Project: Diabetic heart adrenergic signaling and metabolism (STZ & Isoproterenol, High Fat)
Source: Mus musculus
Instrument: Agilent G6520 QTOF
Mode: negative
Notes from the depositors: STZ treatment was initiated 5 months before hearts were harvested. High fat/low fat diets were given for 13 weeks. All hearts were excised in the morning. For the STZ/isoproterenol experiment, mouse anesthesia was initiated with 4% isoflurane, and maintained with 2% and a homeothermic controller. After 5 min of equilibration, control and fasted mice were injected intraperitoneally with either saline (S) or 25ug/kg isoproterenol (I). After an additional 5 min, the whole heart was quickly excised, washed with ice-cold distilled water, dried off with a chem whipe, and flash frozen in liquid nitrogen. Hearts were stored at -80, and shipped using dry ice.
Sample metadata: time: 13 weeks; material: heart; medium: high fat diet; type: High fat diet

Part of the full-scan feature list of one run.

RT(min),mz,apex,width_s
22.32,196.024,1.4e3,10
22.32,179.018,1.3e3,9
22.32,199.031,1.1e3,7
22.34,134.027,2.3e3,9
22.34,380.971,2.1e3,10
22.34,450.928,1.1e3,14
22.34,487.260,8.5e2,59
22.34,152.035,8.3e2,10
22.36,294.978,3.8e3,10
22.36,300.001,3.3e3,9
22.36,455.953,1.1e3,10
22.37,619.992,1.1e3,9
22.37,260.905,9.4e2,40
22.37,293.984,9.1e2,5
22.37,259.008,8.5e2,16
22.39,742.039,1.5e3,9
22.42,116.952,1.3e3,8
22.42,283.247,1.3e3,8
22.42,461.252,8.5e2,26
22.49,184.974,1.4e3,8
22.49,262.993,1.2e3,11
22.51,129.011,1.1e3,7
22.51,280.219,1.0e3,18
22.52,116.949,1.1e3,8
22.57,312.890,1.6e3,46
22.59,370.852,9.3e2,15
22.59,293.874,8.8e2,18
22.66,196.964,1.3e3,8
22.67,283.248,1.6e3,183
22.67,338.877,9.6e2,35
22.74,168.979,1.6e3,9
22.75,196.892,1.8e3,199
22.79,330.900,9.6e2,16
22.84,370.850,8.6e2,36
22.92,293.875,9.2e2,26
22.94,364.870,1.9e3,97
22.99,366.871,1.0e3,23
22.99,330.898,8.7e2,14
23.00,138.930,1.3e3,78
23.00,197.028,1.0e3,14
23.00,828.949,8.9e2,8
23.04,194.900,2.7e3,16
23.04,335.884,1.4e3,88
23.05,337.878,1.3e3,9
23.10,324.919,2.4e3,9
23.12,402.894,1.5e3,9
23.12,150.960,1.1e3,9
23.14,246.944,1.1e3,6
23.14,166.964,9.9e2,7
23.14,350.842,9.4e2,102
23.14,228.935,8.7e2,5
23.15,168.971,2.7e3,8
23.15,78.952,2.1e3,9
23.15,314.888,9.4e2,60
23.15,322.912,8.3e2,10
23.17,156.933,1.7e3,10
23.19,234.908,3.7e3,296
23.22,262.990,1.4e3,42
23.29,287.896,1.3e3,62
23.29,440.851,1.0e3,65
23.30,294.873,1.2e3,28
23.35,194.902,2.2e3,4
23.35,174.943,1.9e3,89
23.37,310.885,2.3e3,147
23.40,259.906,1.5e3,107
23.42,230.902,8.4e2,79
23.43,418.090,2.4e3,11
23.45,440.848,9.4e2,10
23.47,318.871,9.3e2,12
23.52,210.918,2.1e3,134
23.53,156.934,1.3e3,11
23.58,116.950,1.5e3,16
23.63,366.870,1.2e3,26
23.63,260.906,1.0e3,7
23.68,287.896,1.4e3,45
23.73,138.930,1.1e3,172
23.75,196.894,1.5e3,8
23.75,314.888,9.7e2,35
23.77,709.913,1.8e3,401
23.80,116.949,1.7e3,30
23.87,398.990,1.7e3,10
23.88,194.899,2.7e3,16
23.90,398.844,9.6e2,28
23.92,463.953,2.0e3,13
23.92,534.783,1.0e3,21
23.92,456.810,8.7e2,20
23.93,347.026,1.6e3,7
23.93,474.820,1.4e3,19
23.93,440.848,9.7e2,5
23.93,407.991,8.8e2,9
23.93,158.914,8.4e2,14
23.95,346.038,1.1e3,18
23.95,357.071,9.0e2,24
23.95,483.953,8.5e2,12
23.97,503.974,2.1e3,11
23.97,485.950,9.2e2,13
23.98,262.990,3.5e3,21
23.98,256.220,8.4e2,26
24.00,306.060,3.3e3,76
24.00,332.840,9.6e2,15
24.01,176.034,9.4e2,45
24.05,397.846,1.2e3,77
24.06,274.863,1.3e3,12
24.06,335.886,1.1e3,7
24.10,360.951,8.3e2,11
24.11,338.971,3.1e3,10
24.11,344.990,2.1e3,11
24.13,173.946,2.1e3,224
24.25,122.959,1.6e3,270
24.30,474.816,8.4e2,22
24.31,366.870,9.6e2,31
24.33,312.889,2.4e3,125
24.33,214.901,2.2e3,280
24.33,282.234,9.2e2,22
24.35,314.887,1.1e3,38
24.38,1121.978,9.6e2,487
24.41,210.915,1.8e3,11
24.41,311.890,1.1e3,189
24.50,194.902,2.1e3,5
24.53,412.804,8.7e2,24
24.55,290.481,3.1e3,13
24.55,172.513,2.5e3,15
24.56,382.080,2.6e3,11
24.56,370.851,1.1e3,44
24.56,377.458,1.0e3,7
24.58,499.998,3.2e3,11
24.58,338.474,2.6e3,13
24.58,274.866,1.6e3,192
24.58,294.873,1.5e3,27
24.58,312.484,1.4e3,13
24.58,260.904,1.3e3,85
24.58,347.476,8.9e2,14
24.60,134.037,4.8e3,13
24.60,346.038,2.7e3,15
24.60,206.055,2.1e3,12
24.60,266.074,1.7e3,12
24.60,299.488,1.7e3,12
24.60,293.874,1.4e3,35
24.60,209.020,1.1e3,13
24.60,312.978,9.8e2,9
24.60,677.956,9.4e2,13
24.61,522.008,4.1e3,12
24.61,299.485,1.9e3,12
24.61,269.502,1.9e3,13
24.61,352.839,1.5e3,26
24.61,599.985,1.4e3,15
24.61,78.952,1.0e3,15
24.61,251.495,8.8e2,12
24.63,290.982,1.3e3,16
24.63,506.005,1.2e3,13
24.64,329.468,1.2e3,11
24.64,114.995,1.0e3,12
24.66,398.839,8.7e2,14
24.78,350.841,9.2e2,57
24.83,314.885,9.5e2,11
24.89,335.884,1.4e3,72
24.91,330.894,8.7e2,8
24.93,347.024,9.6e2,30
24.94,116.951,1.7e3,120
25.03,194.894,1.9e3,9
25.03,194.924,1.3e3,9
25.03,366.872,9.0e2,22
25.19,310.885,2.2e3,120
25.19,260.904,1.2e3,66
25.23,347.021,9.1e2,15
25.24,330.899,9.5e2,53
25.24,380.885,8.6e2,59
25.24,230.903,8.4e2,23
25.31,366.873,8.3e2,10
25.32,228.998,1.3e3,72
25.32,294.876,8.6e2,10
25.39,257.910,1.9e3,221
25.39,155.936,1.4e3,265
25.41,398.843,8.4e2,85
25.42,338.878,1.3e3,194
25.44,456.809,8.5e2,48
25.47,314.888,1.3e3,46
25.49,136.927,3.5e3,307
25.49,283.246,1.4e3,13
25.49,347.021,9.5e2,25
25.51,156.935,1.5e3,165
25.51,318.869,1.0e3,77
25.54,259.907,1.5e3,30
25.64,174.943,2.1e3,115
25.66,330.894,1.0e3,9
25.69,335.885,1.6e3,88
25.76,366.870,9.8e2,30
25.76,197.946,9.2e2,18
25.77,194.912,1.6e3,9
25.77,456.810,8.6e2,43
25.79,505.965,2.6e3,28
25.87,352.842,9.9e2,6
25.89,293.874,1.0e3,68
25.91,210.918,2.1e3,115
25.95,259.906,1.6e3,59
25.95,274.866,1.4e3,45
25.95,380.885,9.5e2,26
25.97,397.845,1.2e3,92
26.02,314.890,9.5e2,24
26.05,396.845,3.4e3,201
26.05,318.866,8.6e2,16
26.07,395.848,1.0e3,82
26.09,257.910,2.1e3,96
26.12,447.983,3.7e3,10
26.12,174.944,1.9e3,72
26.14,262.991,2.9e3,76
26.14,198.942,2.2e3,334
26.15,398.843,9.8e2,27
26.15,485.963,8.5e2,14
26.17,194.894,1.9e3,5
26.17,558.039,1.0e3,44
26.17,230.903,9.6e2,7
26.20,312.890,2.3e3,113
26.20,287.894,1.1e3,7
26.22,330.899,1.2e3,37
26.22,260.905,1.1e3,54
26.27,196.892,1.7e3,71
26.27,318.867,9.4e2,40
26.32,440.851,1.2e3,50
26.37,194.900,2.2e3,8
26.37,352.843,8.9e2,16
26.39,287.896,1.4e3,131
26.39,330.900,1.0e3,42
26.45,288.894,4.1e3,139
26.45,116.952,9.8e2,5
26.47,176.032,9.8e2,22
26.47,463.248,9.5e2,9
26.49,432.242,1.2e3,26
26.52,683.316,8.9e2,12
26.52,681.323,8.5e2,27
26.54,156.936,1.6e3,17
26.54,635.324,1.2e3,8
26.54,366.869,9.1e2,27
26.55,473.260,1.2e3,23
26.55,661.341,9.8e2,22
26.55,618.319,8.6e2,21
26.57,592.300,1.1e3,18
26.57,268.886,9.4e2,14
26.58,607.350,1.3e3,24
26.58,416.248,1.3e3,44
26.58,715.345,1.0e3,15
26.58,501.243,9.6e2,28
26.60,699.350,1.6e3,25
26.60,558.040,9.3e2,41
26.60,663.333,9.1e2,13
26.62,753.350,1.1e3,21
26.62,713.326,9.9e2,16
26.62,619.314,9.0e2,18
26.62,682.329,9.0e2,11
26.63,233.910,4.2e3,276
26.63,755.373,9.3e2,13
26.63,727.333,8.8e2,30
26.65,697.317,1.2e3,13
26.65,1039.999,9.1e2,30
26.65,700.353,9.1e2,15
26.65,256.218,8.4e2,26
26.67,461.256,1.9e3,51
26.67,364.870,1.6e3,25
26.67,489.257,1.4e3,32
26.67,617.324,1.4e3,18
26.67,581.341,1.3e3,37
26.67,591.308,1.3e3,19
26.67,601.299,1.2e3,11
26.67,663.320,1.0e3,28
26.68,210.918,2.6e3,59
26.68,447.254,1.5e3,41
26.68,488.258,8.8e2,13
26.68,275.204,8.7e2,19
26.72,701.347,1.0e3,19
26.72,475.279,9.9e2,14
26.72,697.326,9.3e2,17
26.72,459.281,9.3e2,9
26.72,515.259,9.2e2,19
26.73,487.261,2.1e3,45
26.73,242.162,1.5e3,12
26.73,116.953,1.3e3,44
26.73,309.086,1.2e3,15
26.73,609.302,8.8e2,12
26.73,116.920,8.4e2,35
26.75,433.274,3.4e3,38
26.75,673.335,1.4e3,36
26.75,643.329,1.3e3,27
26.75,390.233,1.1e3,33
26.75,479.267,8.7e2,14
26.77,635.299,2.1e3,10
26.77,449.268,1.6e3,28
26.77,503.254,1.1e3,28
26.77,463.254,1.0e3,19
26.77,475.273,8.6e2,20
26.78,435.262,1.2e3,14
26.80,157.112,2.0e3,12
26.80,230.972,1.0e3,16
26.80,247.030,9.9e2,46
26.82,509.111,1.0e3,7
26.82,452.977,8.4e2,10
26.82,709.320,8.3e2,17
26.83,407.260,2.1e3,43
26.83,679.189,2.1e3,6
26.83,563.096,1.4e3,8
26.83,463.262,1.0e3,25
26.83,428.986,9.0e2,10
26.85,565.248,5.1e3,13
26.85,402.993,1.4e3,11
26.85,393.010,1.1e3,13
26.85,589.251,9.7e2,11
26.85,335.885,8.8e2,24
26.87,603.934,1.5e3,231
26.87,501.250,8.9e2,9
26.88,171.127,2.4e3,9
26.90,563.231,3.5e3,11
26.90,611.288,2.2e3,12
26.90,280.967,1.3e3,12
26.90,607.347,9.5e2,13
26.92,335.172,9.2e2,6
26.93,330.961,1.9e3,9
26.93,174.047,8.8e2,91
26.93,643.317,8.6e2,8
26.95,984.329,1.1e3,8
26.97,998.782,1.3e3,20
26.98,399.033,2.8e3,15
26.98,327.217,1.0e3,5
27.00,380.957,2.9e3,8
27.00,1123.505,2.4e3,18
27.00,1123.386,2.3e3,12
27.00,1123.763,1.3e3,14
27.00,444.954,1.3e3,9
27.02,567.262,4.5e3,10
27.02,1123.260,2.0e3,13
27.02,998.891,1.0e3,13
27.03,430.953,3.4e3,9
27.03,1123.626,2.0e3,16
27.03,984.211,1.4e3,17
27.03,1107.127,1.2e3,11
27.03,1107.754,1.1e3,22
27.05,983.968,2.1e3,32
27.05,998.443,2.1e3,20
27.05,998.557,1.9e3,12
27.05,1107.500,1.8e3,12
27.05,1107.371,1.8e3,15
27.05,494.947,1.7e3,8
27.05,984.442,1.3e3,23
27.05,984.552,9.3e2,24
27.05,667.294,9.1e2,19
27.07,1107.256,1.7e3,18
27.07,199.157,1.2e3,17
27.07,327.212,1.1e3,8
27.08,617.280,3.6e3,14
27.08,480.947,2.3e3,9
27.08,544.943,1.1e3,9
27.08,1123.877,1.1e3,14
27.08,423.021,1.0e3,8
27.08,449.274,9.3e2,17
27.10,984.226,1.1e3,10
27.10,213.173,8.4e2,9
27.12,530.941,1.0e3,7
27.13,433.269,2.1e3,25
27.13,618.283,1.3e3,9
27.13,312.891,1.2e3,24
27.15,312.892,1.3e3,7
27.15,523.085,1.3e3,19
27.18,622.295,1.0e3,14
27.20,1123.254,1.5e3,10
27.20,697.274,9.4e2,12
27.21,227.188,3.7e3,10
27.21,522.085,2.4e3,21
27.21,297.137,1.1e3,9
27.21,325.010,1.1e3,18
27.21,555.415,1.0e3,21
27.21,1123.137,1.0e3,9
27.23,309.157,1.3e3,10
27.23,383.048,1.1e3,12
27.23,353.183,1.0e3,9
27.25,253.203,1.1e3,15
27.25,998.676,8.8e2,10
27.25,277.201,8.3e2,15
27.26,523.077,8.9e2,9
27.28,311.152,3.7e3,8
27.30,303.217,4.0e3,13
27.30,241.203,3.1e3,10
27.30,359.099,2.5e3,16
27.30,329.232,1.5e3,17
27.31,293.163,4.8e3,9
27.31,327.215,2.8e3,15
27.31,645.308,9.9e2,17
27.33,593.104,1.2e3,22
27.33,938.962,1.1e3,57
27.33,380.954,9.8e2,23
27.35,487.059,1.4e3,20
27.35,580.295,8.9e2,12
27.36,543.075,3.5e3,18
27.36,524.258,2.0e3,14
27.36,337.188,1.5e3,10
27.36,305.230,1.4e3,14
27.36,349.187,9.7e2,8
27.36,580.303,9.0e2,6
27.38,409.216,1.9e3,16
27.38,463.101,9.4e2,13
27.40,579.051,2.4e3,18
27.40,307.179,1.7e3,8
27.40,844.526,1.0e3,13
